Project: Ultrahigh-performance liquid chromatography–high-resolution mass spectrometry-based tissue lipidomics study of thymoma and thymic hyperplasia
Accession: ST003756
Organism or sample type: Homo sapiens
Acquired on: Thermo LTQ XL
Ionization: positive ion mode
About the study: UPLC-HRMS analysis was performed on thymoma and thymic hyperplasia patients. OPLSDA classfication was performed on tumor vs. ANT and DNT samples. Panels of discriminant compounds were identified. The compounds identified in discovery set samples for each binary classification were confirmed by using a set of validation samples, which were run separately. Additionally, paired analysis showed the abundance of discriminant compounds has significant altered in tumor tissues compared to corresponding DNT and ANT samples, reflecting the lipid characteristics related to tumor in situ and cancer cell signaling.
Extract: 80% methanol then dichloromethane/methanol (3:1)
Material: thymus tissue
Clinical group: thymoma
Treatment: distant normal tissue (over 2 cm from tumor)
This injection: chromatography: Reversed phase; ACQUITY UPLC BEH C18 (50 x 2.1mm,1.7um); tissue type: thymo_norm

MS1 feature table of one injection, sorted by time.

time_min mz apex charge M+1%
11.26 816.636 1.5e4 - -
11.26 890.661 3.8e3 - -
11.28 200.082 7.1e3 - -
11.28 864.855 6.1e3 - -
11.30 841.649 6.2e3 - -
11.35 429.453 4.9e3 - -
11.38 754.575 6.0e4 1 35
11.38 429.376 4.3e3 - -
11.38 139.123 4.2e3 - -
11.38 824.651 3.9e3 - -
11.40 338.331 4.9e3 - -
11.42 730.574 5.8e3 - -
11.42 273.494 3.8e3 - -
11.45 429.372 5.0e3 - -
11.45 338.324 4.3e3 - -
11.47 198.208 9.8e3 - -
11.47 720.553 7.9e3 1 49
11.48 429.416 1.2e4 - -
11.48 840.646 1.1e4 - -
11.48 385.359 4.0e3 - -
11.50 100.112 4.3e3 - -
11.52 126.055 5.5e3 - -
11.53 610.623 2.0e4 1 36
11.55 384.336 1.3e4 - -
11.55 429.366 3.9e3 - -
11.55 338.326 3.8e3 - -
11.57 565.566 2.9e4 1 34
11.57 716.557 1.0e4 - -
11.57 788.654 7.2e3 - -
11.57 766.574 5.2e3 - -
11.59 384.322 4.7e3 - -
11.59 429.481 4.0e3 - -
11.60 384.365 5.9e3 - -
11.60 429.426 4.2e3 - -
11.60 273.494 3.9e3 - -
11.62 200.082 5.3e3 - -
11.62 717.561 4.2e3 - -
11.62 746.616 4.0e3 - -
11.64 756.633 5.7e3 - -
11.64 823.602 4.0e3 - -
11.65 772.584 2.4e4 1 37
11.65 746.542 5.0e3 - -
11.67 605.516 5.6e3 1 46
11.69 789.664 6.5e3 - -
11.69 194.117 4.9e3 - -
11.70 429.415 1.6e4 - -
11.70 429.393 1.3e4 - -
11.70 384.325 6.3e3 - -
11.70 822.599 6.1e3 - -
11.70 385.343 6.1e3 - -
11.70 385.361 5.3e3 - -
11.74 598.575 5.1e3 - -
11.74 610.183 4.2e3 - -
11.76 776.615 7.8e3 1 35
11.77 104.070 1.0e4 - -
11.77 180.102 5.4e3 - -
11.79 338.331 7.6e3 - -
11.79 442.399 5.0e3 - -
11.81 429.386 4.6e3 - -
11.82 840.658 4.8e3 - -
11.84 198.204 9.2e3 - -
11.86 966.314 4.0e3 - -
11.88 200.076 6.0e3 - -
11.88 746.605 4.9e3 - -
11.88 190.105 4.0e3 - -
11.94 259.966 5.0e3 - -
11.96 198.208 8.5e3 - -
11.98 429.377 6.1e3 - -
11.98 384.322 5.7e3 - -
12.00 429.419 1.1e4 - -
12.00 429.395 9.7e3 - -
12.01 109.076 6.6e3 - -
12.03 123.091 5.9e3 - -
12.05 761.652 1.4e4 1 44
12.05 824.651 4.8e3 1 66
12.07 200.078 6.2e3 - -
12.07 798.599 4.5e3 - -
12.10 844.604 4.5e3 - -
12.12 113.107 3.0e4 - -
12.12 338.334 7.3e3 - -
12.12 760.226 7.2e3 - -
12.14 429.499 3.8e3 - -
12.15 384.336 1.4e4 - -
12.15 191.086 4.5e3 - -
12.15 848.650 4.2e3 1 67
12.21 813.683 1.2e4 - -
12.22 457.436 3.0e4 - -
12.22 111.091 2.4e4 - -
12.22 384.336 1.4e4 1 35
12.22 429.392 1.1e4 1 30
12.22 198.213 8.8e3 - -
12.22 831.692 7.5e3 - -
12.22 157.133 5.9e3 - -
12.22 146.117 3.9e3 - -
12.24 151.035 1.3e4 - -
12.24 384.335 1.1e4 - -
12.24 359.372 5.4e3 - -
12.26 814.685 6.2e3 1 33
12.26 866.660 5.4e3 - -
12.26 786.250 4.1e3 1 75
